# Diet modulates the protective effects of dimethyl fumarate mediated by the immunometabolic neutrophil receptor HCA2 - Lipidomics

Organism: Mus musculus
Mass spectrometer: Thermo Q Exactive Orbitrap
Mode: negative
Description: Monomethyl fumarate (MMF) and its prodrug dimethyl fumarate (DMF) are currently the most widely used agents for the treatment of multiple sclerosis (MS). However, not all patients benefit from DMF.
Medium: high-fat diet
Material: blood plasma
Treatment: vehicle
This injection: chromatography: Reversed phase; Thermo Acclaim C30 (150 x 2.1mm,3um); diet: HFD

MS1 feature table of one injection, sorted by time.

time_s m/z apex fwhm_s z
749 1018.602 7.1e5 20 1
749 1086.589 4.5e5 20 1
749 780.557 2.9e5 15 1
749 1684.855 1.9e5 18 1
749 1750.226 1.2e5 12 1
749 872.598 1.1e5 18 -
749 1617.368 9.4e4 12 -
749 1818.214 8.6e4 15 1
749 1226.458 7.1e4 15 1
749 888.633 6.5e4 13 -
749 1780.194 6.5e4 15 1
749 940.587 6.3e4 18 1
749 964.632 6.2e4 15 -
749 1062.589 5.3e4 12 -
749 1012.468 5.0e4 15 -
749 1984.165 4.9e4 20 -
749 938.538 4.8e4 31 -
752 1116.560 3.3e5 23 1
752 1049.577 2.9e5 23 -
752 1154.577 2.7e5 20 1
752 702.547 2.6e5 23 1
752 1464.898 2.5e5 14 1
752 1184.548 2.2e5 23 1
752 1222.563 2.0e5 20 1
752 1290.552 1.2e5 20 1
752 1158.472 1.2e5 18 1
752 895.628 8.3e4 18 -
752 1113.570 7.6e4 21 -
752 1320.524 7.2e4 20 -
752 1253.540 7.0e4 21 -
752 1358.541 6.9e4 21 -
752 1076.564 6.8e4 28 -
752 1032.618 4.2e4 15 -
754 725.561 1.7e5 13 -
754 520.912 6.4e4 13 -
757 810.605 3.6e5 26 1
757 965.623 3.1e5 17 1
757 1033.611 2.3e5 13 1
757 1101.598 1.3e5 13 1
757 960.635 9.8e4 13 -
757 1169.586 8.5e4 13 -
757 822.568 7.2e4 10 -
757 588.900 6.2e4 10 -
757 1028.623 5.1e4 13 -
759 892.647 6.8e5 20 1
759 897.635 5.3e5 17 1
759 769.625 4.5e5 17 1
759 714.511 2.7e5 14 1
759 501.433 1.9e5 11 -
759 906.626 1.8e5 17 1
759 1277.813 1.6e5 11 1
759 1373.855 1.5e5 14 1
759 1496.886 1.4e5 11 1
759 1604.869 9.5e4 11 -
761 1455.380 5.7e5 11 1
761 610.543 4.9e5 11 1
761 1523.367 4.2e5 11 -
761 564.538 3.6e5 11 -
761 1658.842 3.6e5 14 1
761 878.603 2.9e5 14 1
761 1488.873 2.7e5 11 2
761 1557.861 2.2e5 11 -
761 1146.533 2.1e5 14 1
761 932.678 1.7e5 14 -
761 1536.882 1.6e5 11 -
761 1214.522 1.4e5 11 1
761 1726.824 1.2e5 11 -
761 885.915 9.2e4 11 -
761 1565.864 7.0e4 11 -
761 1917.168 6.9e4 23 -
765 1010.557 5.8e5 14 1
765 743.608 5.3e5 19 1
765 871.620 4.1e5 26 1
765 1078.544 3.6e5 14 1
765 778.578 3.5e5 23 1
765 2216.460 2.0e5 11 1
765 939.605 1.9e5 19 1
765 1007.596 1.3e5 12 -
765 1000.533 7.3e4 11 -
768 864.612 3.3e5 16 1
768 740.526 3.3e5 13 1
768 1438.881 2.8e5 16 1
768 2242.476 2.8e5 13 1
768 1730.172 2.7e5 16 1
768 756.593 2.5e5 19 1
768 958.694 2.4e5 13 -
768 862.520 2.4e5 13 -
768 1798.160 2.0e5 16 1
768 884.598 1.9e5 20 -
768 1584.939 1.5e5 13 1
768 2310.465 1.4e5 16 1
768 820.612 1.3e5 16 1
768 1027.547 1.3e5 32 -
768 1867.156 1.2e5 12 -
768 2379.451 1.0e5 12 -
771 1594.199 5.6e5 16 1
771 794.572 5.6e5 16 1
771 1662.187 3.5e5 16 1
771 756.556 3.2e5 12 1
771 888.535 3.2e5 12 1
